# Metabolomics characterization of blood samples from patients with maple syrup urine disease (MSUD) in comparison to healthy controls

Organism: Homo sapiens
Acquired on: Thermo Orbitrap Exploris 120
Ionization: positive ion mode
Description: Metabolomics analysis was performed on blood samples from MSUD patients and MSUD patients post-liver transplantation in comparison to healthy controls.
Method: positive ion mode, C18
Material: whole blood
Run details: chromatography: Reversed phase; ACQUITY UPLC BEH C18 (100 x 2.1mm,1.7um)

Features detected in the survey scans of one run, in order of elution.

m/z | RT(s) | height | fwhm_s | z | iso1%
518.323 | 376 | 2.2e6 | 4 | - | -
402.393 | 376 | 8.2e6 | 3 | 1 | 31
261.221 | 376 | 6.5e6 | 3 | - | -
334.213 | 376 | 3.7e6 | 3 | - | -
398.282 | 376 | 1.9e6 | 28 | - | -
446.419 | 376 | 1.6e6 | 3 | - | -
243.210 | 376 | 1.5e6 | 3 | - | -
313.237 | 376 | 1.5e6 | 2 | - | -
97.101 | 376 | 9.7e5 | 5 | - | -
309.326 | 376 | 9.4e5 | 4 | - | -
335.218 | 377 | 3.0e6 | 3 | - | -
722.503 | 377 | 2.5e6 | 3 | - | -
255.243 | 377 | 2.1e6 | 2 | - | -
766.530 | 377 | 1.7e6 | 3 | - | -
312.362 | 377 | 1.5e6 | 3 | - | -
385.273 | 377 | 1.3e6 | 2 | - | -
733.555 | 377 | 1.2e6 | 3 | - | -
417.245 | 377 | 1.2e6 | 8 | - | -
526.292 | 377 | 5.0e6 | 3 | 1 | 40
84.095 | 377 | 3.8e6 | 5 | - | -
678.477 | 377 | 3.3e6 | 3 | 1 | 51
746.568 | 377 | 3.1e6 | 14 | - | -
758.568 | 377 | 2.7e6 | 18 | - | -
405.260 | 377 | 2.2e6 | 3 | - | -
490.289 | 377 | 1.8e6 | 3 | - | -
548.273 | 377 | 1.8e6 | 3 | - | -
329.158 | 377 | 1.7e6 | 2 | - | -
139.002 | 377 | 1.5e6 | 3 | - | -
568.338 | 377 | 1.4e6 | 2 | - | -
522.354 | 377 | 1.3e6 | 12 | - | -
768.550 | 377 | 9.4e5 | 7 | - | -
391.229 | 377 | 8.2e5 | 7 | - | -
403.232 | 378 | 1.2e7 | 3 | 1 | 23
441.187 | 378 | 5.6e6 | 3 | 1 | 25
634.451 | 378 | 3.8e6 | 4 | 1 | 37
639.406 | 378 | 2.3e6 | 3 | - | -
683.432 | 378 | 2.0e6 | 2 | - | -
317.210 | 378 | 1.9e6 | 6 | - | -
720.552 | 378 | 1.3e6 | 7 | - | -
111.008 | 378 | 1.3e6 | 3 | - | -
468.307 | 378 | 4.8e6 | 4 | 1 | 32
454.388 | 378 | 4.1e6 | 4 | - | -
311.257 | 378 | 2.3e6 | 4 | - | -
282.260 | 378 | 2.1e6 | 7 | - | -
474.258 | 378 | 1.5e6 | 4 | - | -
121.125 | 378 | 9.2e5 | 13 | - | -
177.088 | 379 | 1.2e7 | 3 | - | -
502.292 | 379 | 1.2e7 | 4 | 1 | 32
226.216 | 379 | 1.2e7 | 3 | 1 | 12
382.440 | 379 | 9.5e6 | 3 | 1 | 29
517.370 | 379 | 8.3e6 | 3 | 1 | 30
544.338 | 379 | 7.0e6 | 4 | 1 | 27
399.270 | 379 | 6.8e6 | 3 | - | -
276.232 | 379 | 6.8e6 | 7 | 1 | 24
309.203 | 379 | 6.6e6 | 3 | - | -
524.274 | 379 | 5.1e6 | 3 | - | -
361.273 | 379 | 4.9e6 | 3 | 1 | 25
590.425 | 379 | 4.2e6 | 5 | - | -
452.276 | 379 | 4.2e6 | 5 | - | -
551.354 | 379 | 3.3e6 | 3 | 1 | 34
595.380 | 379 | 2.2e6 | 3 | - | -
282.297 | 379 | 2.2e6 | 16 | - | -
459.327 | 379 | 2.1e6 | 3 | - | -
122.096 | 379 | 1.9e6 | 34 | - | -
457.312 | 379 | 1.8e6 | 3 | - | -
314.341 | 379 | 1.4e6 | 4 | - | -
251.161 | 379 | 1.1e6 | 4 | - | -
348.287 | 379 | 1.1e6 | 3 | - | -
387.288 | 379 | 9.5e5 | 2 | - | -
369.260 | 379 | 8.8e6 | 4 | - | -
288.198 | 379 | 7.2e6 | 5 | 1 | 15
516.305 | 379 | 6.8e6 | 4 | 1 | 30
487.359 | 379 | 6.4e6 | 4 | - | -
237.145 | 379 | 5.5e6 | 5 | - | -
427.302 | 379 | 4.3e6 | 4 | 1 | 31
546.398 | 379 | 4.1e6 | 4 | 1 | 34
163.072 | 379 | 3.9e6 | 4 | - | -
84.084 | 379 | 3.7e6 | 14 | - | -
214.216 | 379 | 1.9e6 | 6 | - | -
267.156 | 379 | 1.9e6 | 2 | - | -
295.187 | 379 | 1.8e6 | 4 | - | -
233.131 | 379 | 1.4e6 | 23 | - | -
324.289 | 379 | 1.0e6 | 2 | - | -
298.273 | 380 | 1.2e7 | 5 | 1 | 22
320.255 | 380 | 9.1e6 | 5 | 1 | 18
502.373 | 380 | 4.6e6 | 3 | - | -
507.328 | 380 | 3.9e6 | 4 | - | -
337.273 | 380 | 3.7e6 | 5 | - | -
528.307 | 380 | 3.4e6 | 4 | 1 | 39
150.112 | 380 | 3.0e6 | 19 | - | -
308.294 | 380 | 2.7e6 | 4 | - | -
500.274 | 380 | 2.6e6 | 5 | - | -
241.114 | 380 | 2.1e6 | 24 | - | -
772.583 | 380 | 1.8e6 | 15 | - | -
258.242 | 380 | 1.6e6 | 2 | - | -
269.201 | 380 | 1.2e6 | 3 | - | -
148.097 | 380 | 1.2e6 | 17 | - | -
267.185 | 380 | 1.2e6 | 18 | - | -
129.102 | 380 | 9.6e5 | 7 | - | -
214.180 | 380 | 4.8e6 | 3 | - | -
